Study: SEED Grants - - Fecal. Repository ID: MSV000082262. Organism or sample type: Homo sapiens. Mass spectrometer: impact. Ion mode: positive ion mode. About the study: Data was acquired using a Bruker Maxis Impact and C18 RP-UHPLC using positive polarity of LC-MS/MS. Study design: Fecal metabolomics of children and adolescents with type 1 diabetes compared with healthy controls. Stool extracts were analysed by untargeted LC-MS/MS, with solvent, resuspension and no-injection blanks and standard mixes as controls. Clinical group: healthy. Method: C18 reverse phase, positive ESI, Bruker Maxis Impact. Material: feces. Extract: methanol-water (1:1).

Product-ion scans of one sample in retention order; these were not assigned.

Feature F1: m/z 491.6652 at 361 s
| m/z | rel. int. |
|---|---|
| 105.0359 | 41 |
| 106.0394 | 4 |
| 149.0632 | 65 |
| 150.0667 | 7 |
| 160.9950 | 2 |
| 179.0057 | 5 |
| 197.0167 | 8 |
| 215.0276 | 10 |
| 267.0594 | 7 |
| 273.0843 | 2 |
| 285.0705 | 9 |
| 334.1034 | 100 |
| 335.1063 | 13 |
| 336.1004 | 2 |
| 345.0714 | 4 |
| 371.0879 | 14 |
| 372.0908 | 3 |
| 389.0981 | 9 |
| 390.1018 | 2 |
| 475.1152 | 32 |
| 476.1187 | 10 |
| 477.1212 | 2 |

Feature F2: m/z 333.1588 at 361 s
| m/z | rel. int. |
|---|---|
| 105.0360 | 36 |
| 106.0395 | 3 |
| 149.0633 | 100 |
| 150.0666 | 12 |
| 179.0059 | 4 |
| 197.0168 | 6 |
| 215.0277 | 8 |

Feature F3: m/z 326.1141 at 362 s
| m/z | rel. int. |
|---|---|
| 77.0397 | 2 |
| 95.0509 | 5 |
| 105.0360 | 83 |
| 106.0393 | 6 |
| 149.0634 | 100 |
| 150.0665 | 10 |
| 179.0041 | 2 |
| 181.0383 | 4 |
| 199.0508 | 12 |
| 200.0513 | 3 |
| 207.0554 | 5 |
| 215.0291 | 4 |
| 225.0648 | 8 |
| 251.0822 | 2 |
| 303.0791 | 4 |
| 304.0808 | 3 |

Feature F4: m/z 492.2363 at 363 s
| m/z | rel. int. |
|---|---|
| 105.0359 | 52 |
| 106.0393 | 6 |
| 149.0631 | 77 |
| 150.0666 | 9 |
| 179.0056 | 4 |
| 197.0172 | 9 |
| 215.0278 | 12 |
| 249.0504 | 3 |
| 267.0598 | 8 |
| 285.0706 | 11 |
| 326.1706 | 4 |
| 334.1031 | 100 |
| 335.1055 | 10 |
| 335.1758 | 3 |
| 345.0713 | 4 |
| 355.2197 | 4 |
| 371.0884 | 15 |
| 372.0912 | 3 |
| 373.2329 | 6 |
| 389.0981 | 11 |
| 475.1140 | 32 |
| 476.1194 | 10 |

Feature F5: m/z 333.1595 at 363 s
| m/z | rel. int. |
|---|---|
| 105.0359 | 34 |
| 106.0393 | 3 |
| 149.0631 | 100 |
| 150.0669 | 13 |
| 179.0054 | 2 |
| 197.0163 | 3 |
| 215.0272 | 5 |

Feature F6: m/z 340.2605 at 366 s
| m/z | rel. int. |
|---|---|
| 105.0357 | 22 |
| 105.0712 | 6 |
| 107.0882 | 8 |
| 121.1045 | 6 |
| 123.0819 | 6 |
| 133.1026 | 6 |
| 147.1203 | 8 |
| 163.0779 | 11 |
| 229.1171 | 17 |
| 245.0718 | 9 |
| 247.0887 | 7 |
| 247.1283 | 32 |
| 259.1280 | 6 |
| 259.1742 | 6 |
| 263.0922 | 7 |
| 265.1388 | 47 |
| 266.1466 | 6 |
| 292.2383 | 6 |
| 296.2415 | 17 |
| 338.1158 | 100 |
| 338.1780 | 21 |
| 338.2475 | 11 |

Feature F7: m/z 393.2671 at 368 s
| m/z | rel. int. |
|---|---|
| 97.1052 | 7 |
| 107.0876 | 9 |
| 123.0451 | 6 |
| 202.1584 | 7 |
| 215.1139 | 5 |
| 227.0644 | 5 |
| 231.0933 | 9 |
| 247.0950 | 11 |
| 261.1093 | 9 |
| 263.0858 | 8 |
| 265.1372 | 7 |
| 285.1922 | 11 |
| 307.1696 | 7 |
| 309.1819 | 11 |
| 327.1920 | 6 |
| 333.1770 | 6 |
| 337.1179 | 8 |
| 351.1973 | 7 |
| 353.1803 | 17 |
| 367.1907 | 6 |
| 391.2508 | 36 |
| 393.2680 | 100 |

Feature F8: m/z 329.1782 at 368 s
| m/z | rel. int. |
|---|---|
| 81.0715 | 6 |
| 93.0740 | 5 |
| 105.0358 | 47 |
| 105.0719 | 5 |
| 107.0879 | 5 |
| 121.1011 | 5 |
| 131.0884 | 5 |
| 149.0629 | 100 |
| 191.1144 | 5 |
| 197.1072 | 5 |
| 203.1131 | 7 |
| 215.1125 | 19 |
| 225.1319 | 4 |
| 229.0799 | 5 |
| 229.1318 | 6 |
| 231.0966 | 5 |
| 243.1510 | 6 |
| 267.1819 | 10 |
| 285.1902 | 6 |
| 327.1997 | 6 |
| 327.2568 | 26 |
| 329.1782 | 59 |

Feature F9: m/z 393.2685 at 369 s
| m/z | rel. int. |
|---|---|
| 95.0895 | 4 |
| 107.0878 | 5 |
| 119.0893 | 4 |
| 121.1055 | 3 |
| 149.0618 | 3 |
| 201.1278 | 3 |
| 217.0798 | 4 |
| 229.0790 | 6 |
| 243.0944 | 6 |
| 245.0740 | 5 |
| 247.0906 | 14 |
| 261.1037 | 4 |
| 309.1787 | 4 |
| 327.1915 | 5 |
| 337.2122 | 3 |
| 353.2072 | 3 |
| 355.2257 | 17 |
| 373.1980 | 4 |
| 373.2354 | 19 |
| 374.2372 | 5 |
| 391.2496 | 12 |
| 393.2677 | 100 |

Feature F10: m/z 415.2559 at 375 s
| m/z | rel. int. |
|---|---|
| 106.0511 | 30 |
| 116.0366 | 12 |
| 123.1208 | 11 |
| 145.0638 | 84 |
| 163.0755 | 18 |
| 215.0635 | 42 |
| 229.0801 | 40 |
| 233.0759 | 51 |
| 234.0769 | 12 |
| 237.2266 | 45 |
| 247.0914 | 60 |
| 261.1068 | 11 |
| 266.2553 | 19 |
| 311.1996 | 12 |
| 329.2046 | 20 |
| 353.2080 | 21 |
| 355.2220 | 27 |
| 371.2163 | 43 |
| 373.2334 | 44 |
| 374.2341 | 14 |
| 413.2930 | 100 |
| 415.2575 | 80 |

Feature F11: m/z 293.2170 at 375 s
| m/z | rel. int. |
|---|---|
| 81.0355 | 5 |
| 81.0710 | 4 |
| 91.0557 | 6 |
| 93.0715 | 3 |
| 95.0516 | 21 |
| 95.0869 | 6 |
| 105.0719 | 4 |
| 107.0534 | 6 |
| 107.0874 | 4 |
| 121.0685 | 7 |
| 121.1045 | 5 |
| 131.0887 | 4 |
| 133.1061 | 4 |
| 135.0830 | 5 |
| 151.1157 | 100 |
| 152.1189 | 10 |
| 177.1339 | 4 |
| 233.0756 | 4 |
| 247.0909 | 5 |
| 275.2086 | 4 |
| 291.2007 | 6 |
| 293.2171 | 60 |

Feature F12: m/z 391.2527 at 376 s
| m/z | rel. int. |
|---|---|
| 83.0892 | 4 |
| 95.0899 | 6 |
| 151.0791 | 4 |
| 193.1654 | 4 |
| 197.0522 | 4 |
| 211.0699 | 5 |
| 215.0633 | 10 |
| 227.0640 | 6 |
| 229.0802 | 7 |
| 233.0735 | 13 |
| 245.0742 | 5 |
| 247.0920 | 9 |
| 263.0850 | 13 |
| 277.0955 | 5 |
| 343.1856 | 5 |
| 349.1746 | 8 |
| 350.1754 | 5 |
| 353.2024 | 5 |
| 367.1928 | 5 |
| 371.2225 | 4 |
| 389.2406 | 17 |
| 391.2536 | 100 |

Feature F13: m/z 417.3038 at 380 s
| m/z | rel. int. |
|---|---|
| 107.0872 | 9 |
| 109.1016 | 6 |
| 121.1046 | 6 |
| 125.0985 | 7 |
| 133.0680 | 7 |
| 135.0845 | 6 |
| 135.1191 | 8 |
| 145.0630 | 5 |
| 145.1014 | 6 |
| 149.1374 | 9 |
| 161.1372 | 6 |
| 163.1512 | 6 |
| 237.2280 | 8 |
| 266.2513 | 7 |
| 272.2048 | 6 |
| 273.2273 | 5 |
| 311.1993 | 8 |
| 329.2076 | 15 |
| 331.1869 | 6 |
| 347.2185 | 9 |
| 414.2625 | 10 |
| 415.3101 | 100 |

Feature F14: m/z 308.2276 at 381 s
| m/z | rel. int. |
|---|---|
| 81.0367 | 4 |
| 81.0716 | 3 |
| 107.0905 | 2 |
| 109.0675 | 3 |
| 121.1033 | 2 |
| 123.0471 | 16 |
| 124.0496 | 2 |
| 151.0815 | 2 |
| 164.1119 | 4 |
| 166.1276 | 2 |
| 175.0327 | 2 |
| 178.1285 | 3 |
| 179.1104 | 7 |
| 192.1433 | 6 |
| 193.1271 | 100 |
| 194.1306 | 14 |
| 207.1411 | 3 |
| 217.0802 | 2 |
| 288.2021 | 2 |
| 290.2202 | 2 |
| 292.2371 | 2 |
| 306.2150 | 2 |

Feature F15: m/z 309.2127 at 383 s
| m/z | rel. int. |
|---|---|
| 93.0722 | 3 |
| 95.0907 | 2 |
| 107.0878 | 5 |
| 109.0304 | 2 |
| 123.0478 | 11 |
| 135.0846 | 2 |
| 145.1044 | 3 |
| 151.0796 | 2 |
| 151.1183 | 3 |
| 165.0949 | 20 |
| 168.1416 | 4 |
| 178.1233 | 3 |
| 179.1113 | 8 |
| 193.1266 | 100 |
| 194.1300 | 12 |
| 263.2056 | 4 |
| 307.2018 | 2 |

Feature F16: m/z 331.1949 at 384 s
| m/z | rel. int. |
|---|---|
| 81.0700 | 6 |
| 95.0857 | 12 |
| 105.0353 | 33 |
| 107.0896 | 7 |
| 119.0892 | 5 |
| 121.1068 | 5 |
| 133.1064 | 6 |
| 135.0477 | 92 |
| 136.0516 | 10 |
| 149.0629 | 99 |
| 150.0663 | 14 |
| 163.0790 | 5 |
| 173.0522 | 6 |
| 203.0627 | 5 |
| 208.1842 | 5 |
| 209.0791 | 9 |
| 247.0930 | 7 |
| 271.1571 | 5 |
| 311.1946 | 12 |
| 329.2087 | 15 |
| 331.1957 | 100 |

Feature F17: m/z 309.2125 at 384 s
| m/z | rel. int. |
|---|---|
| 91.0560 | 3 |
| 95.0876 | 2 |
| 105.0717 | 2 |
| 107.0882 | 4 |
| 117.0721 | 3 |
| 119.0877 | 2 |
| 123.0473 | 12 |
| 124.0506 | 2 |
| 125.0987 | 3 |
| 151.1162 | 4 |
| 165.0950 | 85 |
| 166.0976 | 11 |
| 168.1430 | 3 |
| 177.1306 | 3 |
| 179.1104 | 19 |
| 180.1158 | 2 |
| 193.1271 | 100 |
| 194.1312 | 11 |
| 205.1662 | 2 |
| 245.1948 | 4 |
| 263.2073 | 8 |
| 291.2017 | 4 |

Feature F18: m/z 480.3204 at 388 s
| m/z | rel. int. |
|---|---|
| 110.0628 | 29 |
| 133.1050 | 23 |
| 145.1038 | 25 |
| 147.1197 | 47 |
| 161.1361 | 14 |
| 165.0957 | 55 |
| 165.1323 | 19 |
| 213.1702 | 15 |
| 243.1437 | 14 |
| 265.1086 | 14 |
| 307.2467 | 24 |
| 325.2584 | 100 |
| 326.2643 | 24 |
| 335.2412 | 15 |
| 353.2551 | 21 |
| 371.2683 | 32 |
| 405.1678 | 21 |
| 423.1777 | 16 |
| 477.2758 | 28 |
| 477.3257 | 32 |
| 477.3709 | 17 |
| 478.3249 | 49 |

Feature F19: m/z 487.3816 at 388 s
| m/z | rel. int. |
|---|---|
| 81.0723 | 4 |
| 119.0905 | 4 |
| 123.1220 | 4 |
| 125.0995 | 5 |
| 135.1208 | 6 |
| 145.1022 | 5 |
| 189.1700 | 6 |
| 205.1594 | 4 |
| 215.1495 | 4 |
| 233.1550 | 7 |
| 261.1222 | 4 |
| 269.1273 | 4 |
| 329.2135 | 6 |
| 401.1726 | 6 |
| 419.1879 | 12 |
| 437.1957 | 12 |
| 471.3509 | 6 |
| 484.3230 | 6 |
| 484.3550 | 8 |
| 485.3000 | 26 |
| 485.3305 | 33 |
| 487.3843 | 100 |

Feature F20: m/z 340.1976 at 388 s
| m/z | rel. int. |
|---|---|
| 84.0844 | 8 |
| 103.0562 | 29 |
| 105.0360 | 12 |
| 107.0853 | 8 |
| 112.0787 | 74 |
| 119.0879 | 8 |
| 131.0526 | 100 |
| 132.0583 | 6 |
| 135.0487 | 6 |
| 138.0950 | 21 |
| 150.0941 | 6 |
| 151.1035 | 11 |
| 161.0641 | 28 |
| 163.0779 | 10 |
| 164.1121 | 28 |
| 179.1357 | 54 |
| 209.0721 | 7 |
| 223.0784 | 7 |
| 227.1121 | 6 |
| 338.1155 | 25 |
| 338.2442 | 6 |
| 340.1989 | 29 |

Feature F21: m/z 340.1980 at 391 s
| m/z | rel. int. |
|---|---|
| 103.0559 | 15 |
| 105.0357 | 12 |
| 112.0786 | 77 |
| 122.1014 | 4 |
| 131.0525 | 100 |
| 132.0560 | 8 |
| 136.0788 | 5 |
| 138.0952 | 20 |
| 150.0965 | 4 |
| 161.0647 | 38 |
| 162.0639 | 4 |
| 163.0803 | 9 |
| 164.1116 | 24 |
| 165.1153 | 8 |
| 178.1282 | 9 |
| 179.1349 | 48 |
| 180.1382 | 5 |
| 223.0753 | 6 |
| 337.1152 | 4 |
| 338.1148 | 19 |
| 338.2206 | 4 |
| 340.1970 | 22 |

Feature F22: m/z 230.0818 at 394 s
| m/z | rel. int. |
|---|---|
| 77.0405 | 4 |
| 95.0509 | 12 |
| 105.0363 | 49 |
| 117.0026 | 6 |
| 137.0190 | 3 |
| 160.9949 | 18 |
| 171.0392 | 4 |
| 179.0067 | 35 |
| 197.0162 | 63 |
| 203.0637 | 4 |
| 215.0274 | 100 |
| 216.0322 | 4 |
| 227.0994 | 4 |

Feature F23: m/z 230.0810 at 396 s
| m/z | rel. int. |
|---|---|
| 77.0408 | 12 |
| 95.0523 | 14 |
| 105.0374 | 67 |
| 117.0038 | 6 |
| 160.9951 | 28 |
| 179.0074 | 52 |
| 184.0114 | 5 |
| 193.0404 | 4 |
| 197.0166 | 94 |
| 203.0639 | 7 |
| 207.0584 | 4 |
| 215.0276 | 100 |
| 216.0308 | 5 |

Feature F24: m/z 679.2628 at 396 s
| m/z | rel. int. |
|---|---|
| 335.2260 | 3 |
| 337.1123 | 100 |
| 338.1165 | 21 |
| 339.1197 | 2 |
| 365.1432 | 64 |
| 366.1463 | 15 |
| 676.4138 | 2 |
| 677.4482 | 3 |

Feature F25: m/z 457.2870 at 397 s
| m/z | rel. int. |
|---|---|
| 98.9851 | 1 |
| 107.0879 | 1 |
| 109.1037 | 1 |
| 121.1013 | 1 |
| 147.1215 | 1 |
| 149.0646 | 1 |
| 155.0146 | 4 |
| 159.1217 | 1 |
| 161.1369 | 1 |
| 165.0952 | 1 |
| 217.1116 | 1 |
| 313.1673 | 1 |
| 337.2118 | 3 |
| 355.2230 | 1 |
| 395.2665 | 1 |
| 441.3253 | 1 |
| 447.2450 | 1 |
| 454.2067 | 1 |
| 454.3075 | 2 |
| 455.2524 | 1 |
| 455.3204 | 5 |
| 457.2872 | 100 |

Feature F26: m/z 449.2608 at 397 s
| m/z | rel. int. |
|---|---|
| 147.1191 | 5 |
| 149.0631 | 5 |
| 149.1009 | 5 |
| 155.0724 | 10 |
| 163.0800 | 4 |
| 163.1377 | 7 |
| 189.1303 | 6 |
| 249.1145 | 9 |
| 255.2143 | 6 |
| 273.2293 | 8 |
| 383.1722 | 5 |
| 401.1735 | 7 |
| 405.1674 | 7 |
| 419.1845 | 39 |
| 420.1870 | 6 |
| 423.1840 | 5 |
| 437.1986 | 36 |
| 438.2021 | 9 |
| 439.1967 | 4 |
| 446.3202 | 5 |
| 447.2831 | 17 |
| 449.2599 | 100 |

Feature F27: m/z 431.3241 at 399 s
| m/z | rel. int. |
|---|---|
| 109.1035 | 5 |
| 113.0635 | 5 |
| 121.1039 | 11 |
| 133.1047 | 8 |
| 145.1050 | 5 |
| 147.1202 | 10 |
| 157.1048 | 20 |
| 159.1208 | 14 |
| 171.1222 | 5 |
| 173.1373 | 8 |
| 175.1167 | 7 |
| 197.1380 | 7 |
| 253.2008 | 69 |
| 254.2039 | 13 |
| 269.1963 | 8 |
| 271.2122 | 100 |
| 272.2148 | 21 |
| 355.2703 | 8 |
| 413.3137 | 20 |
| 414.3189 | 7 |
| 429.3094 | 7 |
| 431.3244 | 7 |

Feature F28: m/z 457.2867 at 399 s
| m/z | rel. int. |
|---|---|
| 95.0857 | 1 |
| 119.0896 | 1 |
| 133.0982 | 1 |
| 135.1180 | 1 |
| 147.1197 | 1 |
| 149.0982 | 1 |
| 155.0155 | 1 |
| 165.0975 | 1 |
| 177.1698 | 1 |
| 313.1684 | 1 |
| 335.1950 | 1 |
| 337.2155 | 3 |
| 338.2159 | 1 |
| 353.2083 | 1 |
| 355.2227 | 2 |
| 356.2230 | 1 |
| 439.3272 | 1 |
| 454.2060 | 1 |
| 454.3157 | 2 |
| 455.1945 | 1 |
| 455.2978 | 3 |
| 457.2862 | 100 |

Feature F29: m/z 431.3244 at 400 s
| m/z | rel. int. |
|---|---|
| 107.0883 | 8 |
| 109.1045 | 8 |
| 121.1045 | 9 |
| 133.1039 | 8 |
| 145.1050 | 10 |
| 147.1208 | 17 |
| 157.1050 | 22 |
| 159.1208 | 14 |
| 161.1367 | 7 |
| 171.1215 | 7 |
| 173.1373 | 10 |
| 175.1167 | 12 |
| 211.1510 | 6 |
| 253.2010 | 76 |
| 254.2038 | 17 |
| 269.1961 | 10 |
| 271.2122 | 100 |
| 272.2161 | 20 |
| 355.2737 | 11 |
| 413.3147 | 22 |
| 414.3139 | 7 |
| 431.3250 | 8 |

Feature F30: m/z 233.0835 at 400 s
| m/z | rel. int. |
|---|---|
| 77.0395 | 6 |
| 95.0519 | 15 |
| 105.0373 | 43 |
| 110.9737 | 5 |
| 117.0051 | 5 |
| 155.0448 | 5 |
| 160.9951 | 27 |
| 179.0067 | 42 |
| 197.0176 | 89 |
| 198.0201 | 7 |
| 203.0646 | 5 |
| 213.0849 | 6 |
| 215.0288 | 100 |
| 216.0328 | 9 |
| 217.0839 | 9 |
| 231.0906 | 6 |

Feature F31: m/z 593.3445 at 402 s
| m/z | rel. int. |
|---|---|
| 180.1065 | 33 |
| 181.1098 | 3 |
| 301.1620 | 100 |
| 302.1650 | 20 |
| 303.1684 | 2 |
| 591.4180 | 7 |

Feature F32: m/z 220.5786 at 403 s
| m/z | rel. int. |
|---|---|
| 77.0403 | 7 |
| 95.0504 | 14 |
| 98.9903 | 3 |
| 105.0361 | 64 |
| 106.0388 | 6 |
| 117.0036 | 8 |
| 160.9961 | 18 |
| 165.9983 | 3 |
| 167.0432 | 3 |
| 179.0060 | 34 |
| 181.0574 | 2 |
| 189.0486 | 3 |
| 197.0170 | 77 |
| 198.0224 | 5 |
| 199.0304 | 2 |
| 199.0660 | 3 |
| 203.0654 | 3 |
| 213.0859 | 6 |
| 215.0280 | 100 |
| 216.0304 | 6 |
| 217.0300 | 3 |
| 217.0790 | 9 |

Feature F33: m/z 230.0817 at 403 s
| m/z | rel. int. |
|---|---|
| 77.0414 | 10 |
| 95.0512 | 13 |
| 105.0368 | 81 |
| 106.0408 | 3 |
| 117.0037 | 3 |
| 160.9948 | 20 |
| 179.0064 | 41 |
| 184.0099 | 2 |
| 197.0168 | 86 |
| 198.0200 | 4 |
| 203.0658 | 3 |
| 211.0320 | 2 |
| 215.0283 | 100 |
| 216.0318 | 4 |
| 217.0796 | 3 |

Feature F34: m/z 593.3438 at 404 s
| m/z | rel. int. |
|---|---|
| 180.1067 | 33 |
| 181.1100 | 4 |
| 301.1619 | 100 |
| 302.1653 | 20 |
| 303.1720 | 4 |
| 305.1934 | 2 |
| 591.4187 | 6 |

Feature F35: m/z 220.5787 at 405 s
| m/z | rel. int. |
|---|---|
| 77.0403 | 8 |
| 95.0520 | 9 |
| 105.0371 | 75 |
| 106.0399 | 5 |
| 117.0029 | 6 |
| 133.0204 | 3 |
| 160.9957 | 23 |
| 166.0016 | 3 |
| 179.0064 | 39 |
| 180.0112 | 2 |
| 197.0177 | 70 |
| 198.0166 | 4 |
| 199.0240 | 2 |
| 199.0479 | 2 |
| 201.0124 | 3 |
| 203.0642 | 3 |
| 215.0286 | 100 |
| 216.0342 | 5 |
| 217.0329 | 2 |
| 217.0803 | 4 |

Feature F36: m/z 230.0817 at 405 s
| m/z | rel. int. |
|---|---|
| 77.0402 | 5 |
| 95.0513 | 12 |
| 105.0365 | 82 |
| 106.0420 | 4 |
| 117.0051 | 4 |
| 147.9870 | 3 |
| 160.9950 | 22 |
| 163.0808 | 4 |
| 179.0068 | 41 |
| 197.0172 | 75 |
| 198.0199 | 4 |
| 215.0280 | 100 |
| 216.0298 | 4 |

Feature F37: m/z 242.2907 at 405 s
| m/z | rel. int. |
|---|---|
| 77.0398 | 6 |
| 95.0517 | 8 |
| 105.0364 | 79 |
| 106.0390 | 8 |
| 117.0024 | 6 |
| 133.0210 | 3 |
| 150.9884 | 3 |
| 160.9954 | 21 |
| 163.0790 | 10 |
| 178.9753 | 4 |
| 179.0066 | 51 |
| 180.0105 | 2 |
| 181.0066 | 3 |
| 191.0639 | 3 |
| 197.0177 | 81 |
| 198.0205 | 4 |
| 215.0281 | 100 |
| 216.0316 | 11 |
| 217.0294 | 4 |
| 233.0388 | 8 |
| 239.0381 | 3 |
| 242.2909 | 10 |

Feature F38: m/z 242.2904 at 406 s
| m/z | rel. int. |
|---|---|
| 77.0406 | 12 |
| 95.0522 | 8 |
| 96.0534 | 3 |
| 98.9902 | 8 |
| 105.0369 | 79 |
| 106.0397 | 8 |
| 117.0020 | 8 |
| 150.9875 | 4 |
| 160.9939 | 24 |
| 163.0797 | 7 |
| 179.0060 | 45 |
| 196.9766 | 3 |
| 197.0167 | 73 |
| 198.0191 | 7 |
| 199.0706 | 4 |
| 215.0295 | 100 |
| 216.0329 | 8 |
| 217.0269 | 3 |
| 219.0253 | 5 |
| 233.0377 | 7 |
| 239.0396 | 5 |
| 242.2902 | 17 |

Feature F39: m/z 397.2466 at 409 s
| m/z | rel. int. |
|---|---|
| 105.0373 | 3 |
| 135.1193 | 2 |
| 319.2025 | 17 |
| 320.2033 | 4 |
| 337.2136 | 100 |
| 338.2188 | 17 |
| 339.2168 | 2 |
| 355.2232 | 21 |
| 356.2278 | 5 |

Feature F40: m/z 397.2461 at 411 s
| m/z | rel. int. |
|---|---|
| 319.2023 | 21 |
| 320.2056 | 4 |
| 327.1897 | 3 |
| 337.1200 | 3 |
| 337.2129 | 100 |
| 338.2157 | 21 |
| 339.2184 | 3 |
| 355.2247 | 20 |
| 356.2265 | 4 |
| 379.3221 | 2 |
| 395.2863 | 4 |

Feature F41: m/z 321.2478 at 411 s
| m/z | rel. int. |
|---|---|
| 81.0725 | 34 |
| 123.1226 | 17 |
| 128.9891 | 18 |
| 146.9986 | 18 |
| 159.1185 | 18 |
| 165.0125 | 20 |
| 217.0792 | 22 |
| 237.1262 | 30 |
| 241.1228 | 23 |
| 245.1099 | 18 |
| 255.1347 | 23 |
| 257.1121 | 19 |
| 263.1377 | 25 |
| 273.1458 | 80 |
| 281.1501 | 29 |
| 299.1614 | 53 |
| 319.2028 | 69 |
| 319.2301 | 67 |
| 321.2446 | 100 |

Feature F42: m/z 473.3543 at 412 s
| m/z | rel. int. |
|---|---|
| 95.0872 | 1 |
| 98.9865 | 1 |
| 107.0881 | 1 |
| 135.1211 | 1 |
| 137.1364 | 1 |
| 149.1012 | 1 |
| 155.0132 | 2 |
| 231.0885 | 1 |
| 337.2122 | 1 |
| 403.2104 | 1 |
| 433.2743 | 2 |
| 451.2795 | 2 |
| 452.2859 | 1 |
| 470.3388 | 1 |
| 471.3396 | 20 |
| 473.3546 | 100 |

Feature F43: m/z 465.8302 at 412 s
| m/z | rel. int. |
|---|---|
| 85.1040 | 25 |
| 89.0622 | 49 |
| 97.1035 | 19 |
| 98.9852 | 21 |
| 111.1193 | 17 |
| 121.1033 | 15 |
| 133.0885 | 100 |
| 149.0994 | 14 |
| 151.0809 | 17 |
| 155.0137 | 61 |
| 177.1157 | 36 |
| 283.1802 | 17 |
| 333.1922 | 15 |
| 337.2145 | 31 |
| 401.1743 | 44 |
| 419.1898 | 68 |
| 420.1904 | 15 |
| 421.2804 | 27 |
| 437.1970 | 30 |
| 453.2863 | 20 |
| 463.3114 | 99 |
| 464.3207 | 38 |

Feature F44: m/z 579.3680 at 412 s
| m/z | rel. int. |
|---|---|
| 89.0617 | 52 |
| 121.0677 | 26 |
| 133.0893 | 53 |
| 144.0805 | 36 |
| 147.0834 | 17 |
| 165.0941 | 14 |
| 166.0960 | 26 |
| 177.1163 | 41 |
| 188.1089 | 15 |
| 209.0838 | 17 |
| 221.1440 | 20 |
| 247.2124 | 41 |
| 291.2393 | 25 |
| 337.2121 | 17 |
| 363.1858 | 15 |
| 391.2166 | 26 |
| 407.2116 | 29 |
| 451.2382 | 42 |
| 495.2712 | 21 |
| 576.3365 | 54 |
| 576.3961 | 28 |
| 577.3439 | 100 |

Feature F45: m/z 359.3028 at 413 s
| m/z | rel. int. |
|---|---|
| 81.0725 | 20 |
| 83.0890 | 19 |
| 93.0724 | 24 |
| 95.0885 | 58 |
| 105.0364 | 85 |
| 107.0886 | 43 |
| 109.1045 | 52 |
| 121.1045 | 73 |
| 123.1221 | 23 |
| 133.1039 | 36 |
| 135.1201 | 96 |
| 147.1199 | 25 |
| 149.1366 | 100 |
| 151.1149 | 22 |
| 161.1370 | 25 |
| 163.0795 | 93 |
| 163.1522 | 40 |
| 189.1683 | 21 |
| 195.1431 | 21 |
| 217.1997 | 18 |
| 249.1908 | 19 |
| 359.3044 | 32 |

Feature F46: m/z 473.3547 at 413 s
| m/z | rel. int. |
|---|---|
| 119.0889 | 1 |
| 155.0130 | 1 |
| 251.0852 | 1 |
| 415.2614 | 1 |
| 433.2735 | 2 |
| 451.2830 | 3 |
| 452.2855 | 1 |
| 471.3388 | 10 |
| 473.3551 | 100 |

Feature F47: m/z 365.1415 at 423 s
| m/z | rel. int. |
|---|---|
| 85.1048 | 7 |
| 89.0603 | 5 |
| 215.0264 | 5 |
| 241.2184 | 17 |
| 243.1020 | 6 |
| 327.1892 | 7 |
| 341.2043 | 7 |
| 355.2373 | 9 |
| 363.2556 | 10 |
| 365.1405 | 100 |

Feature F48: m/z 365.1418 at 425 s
| m/z | rel. int. |
|---|---|
| 105.0360 | 9 |
| 105.0710 | 6 |
| 147.1207 | 6 |
| 161.1362 | 10 |
| 163.0792 | 9 |
| 233.0760 | 5 |
| 241.2196 | 7 |
| 243.0979 | 6 |
| 285.1801 | 6 |
| 327.1881 | 15 |
| 355.2319 | 7 |
| 362.7411 | 7 |
| 363.2428 | 9 |
| 365.1424 | 100 |

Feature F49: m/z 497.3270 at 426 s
| m/z | rel. int. |
|---|---|
| 85.1033 | 2 |
| 89.0620 | 4 |
| 98.9858 | 2 |
| 133.0882 | 5 |
| 144.0792 | 2 |
| 155.0137 | 6 |
| 166.0946 | 1 |
| 177.1163 | 2 |
| 241.2203 | 8 |
| 242.2216 | 1 |
| 333.1946 | 1 |
| 353.2049 | 1 |
| 375.2040 | 1 |
| 413.2435 | 1 |
| 419.2311 | 1 |
| 431.2537 | 7 |
| 449.2628 | 19 |
| 450.2673 | 3 |
| 494.3191 | 12 |
| 494.8185 | 8 |
| 495.3193 | 8 |
| 497.3275 | 100 |

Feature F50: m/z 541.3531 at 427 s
| m/z | rel. int. |
|---|---|
| 85.1024 | 1 |
| 89.0619 | 3 |
| 133.0888 | 5 |
| 144.0809 | 2 |
| 166.0940 | 1 |
| 177.1150 | 3 |
| 188.1068 | 1 |
| 221.1407 | 1 |
| 241.2206 | 7 |
| 242.2265 | 1 |
| 289.1653 | 1 |
| 333.1953 | 2 |
| 375.2048 | 1 |
| 419.2332 | 1 |
| 538.3463 | 7 |
| 538.8459 | 4 |
| 539.3510 | 4 |
| 539.8511 | 1 |
| 541.3540 | 100 |

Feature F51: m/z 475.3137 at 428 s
| m/z | rel. int. |
|---|---|
| 89.0615 | 2 |
| 133.0887 | 2 |
| 472.3046 | 9 |
| 472.8079 | 6 |
| 473.3515 | 100 |
| 475.3137 | 54 |

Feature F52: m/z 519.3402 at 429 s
| m/z | rel. int. |
|---|---|
| 89.0615 | 3 |
| 133.0885 | 5 |
| 144.0809 | 2 |
| 166.0942 | 1 |
| 177.1160 | 3 |
| 221.1429 | 1 |
| 333.1931 | 1 |
| 516.3310 | 8 |
| 516.8323 | 6 |
| 517.3781 | 55 |
| 519.3406 | 100 |

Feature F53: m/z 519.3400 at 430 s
| m/z | rel. int. |
|---|---|
| 85.1030 | 1 |
| 89.0613 | 3 |
| 133.0889 | 5 |
| 144.0799 | 3 |
| 166.0932 | 1 |
| 176.9963 | 1 |
| 177.1158 | 3 |
| 221.1420 | 1 |
| 277.1014 | 1 |
| 289.1658 | 1 |
| 333.1941 | 2 |
| 375.2047 | 1 |
| 377.2232 | 1 |
| 419.2289 | 1 |
| 516.3309 | 8 |
| 516.8320 | 7 |
| 517.3773 | 39 |
| 519.3406 | 100 |

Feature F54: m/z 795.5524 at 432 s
| m/z | rel. int. |
|---|---|
| 133.0881 | 1 |
| 793.5383 | 2 |
| 795.5531 | 100 |

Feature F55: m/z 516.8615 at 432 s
| m/z | rel. int. |
|---|---|
| 85.1036 | 19 |
| 89.0612 | 64 |
| 124.0827 | 12 |
| 133.0881 | 100 |
| 144.0805 | 43 |
| 166.0933 | 12 |
| 177.1156 | 63 |
| 188.1086 | 10 |
| 221.1426 | 13 |
| 251.0829 | 10 |
| 289.1680 | 18 |
| 333.1913 | 24 |
| 375.2067 | 12 |
| 377.2227 | 12 |
| 413.2946 | 10 |
| 419.2306 | 15 |
| 514.3223 | 10 |
| 515.3274 | 21 |

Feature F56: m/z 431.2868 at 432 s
| m/z | rel. int. |
|---|---|
| 89.0614 | 5 |
| 159.1208 | 3 |
| 161.1357 | 13 |
| 201.1686 | 6 |
| 207.0588 | 4 |
| 233.0752 | 4 |
| 251.0831 | 6 |
| 253.1994 | 29 |
| 254.2007 | 7 |
| 271.2102 | 100 |
| 272.2134 | 20 |
| 277.1010 | 5 |
| 355.2669 | 6 |
| 406.2645 | 4 |
| 406.7650 | 5 |
| 413.3100 | 15 |
| 414.3170 | 4 |
| 428.2785 | 51 |
| 428.7790 | 46 |
| 429.3248 | 100 |
| 429.7832 | 4 |
| 431.2865 | 66 |

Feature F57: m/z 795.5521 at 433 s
| m/z | rel. int. |
|---|---|
| 133.0882 | 1 |
| 793.5369 | 1 |
| 795.5527 | 100 |

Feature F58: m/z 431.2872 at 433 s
| m/z | rel. int. |
|---|---|
| 89.0614 | 6 |
| 113.0613 | 4 |
| 133.0884 | 6 |
| 159.1214 | 3 |
| 161.1359 | 9 |
| 207.0571 | 6 |
| 233.0736 | 6 |
| 251.0839 | 10 |
| 253.1988 | 19 |
| 254.2026 | 4 |
| 271.2100 | 70 |
| 272.2132 | 14 |
| 277.1005 | 7 |
| 355.2694 | 5 |
| 406.2661 | 7 |
| 406.7663 | 4 |
| 413.3096 | 13 |
| 428.2773 | 65 |
| 428.7791 | 52 |
| 429.2819 | 23 |
| 429.3247 | 80 |
| 431.2861 | 100 |

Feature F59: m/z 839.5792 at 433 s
| m/z | rel. int. |
|---|---|
| 133.0882 | 1 |
| 177.1155 | 1 |
| 835.6271 | 1 |
| 836.6277 | 1 |
| 837.5641 | 1 |
| 839.5798 | 100 |

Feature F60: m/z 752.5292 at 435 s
| m/z | rel. int. |
|---|---|
| 751.5266 | 100 |
| 752.5302 | 35 |
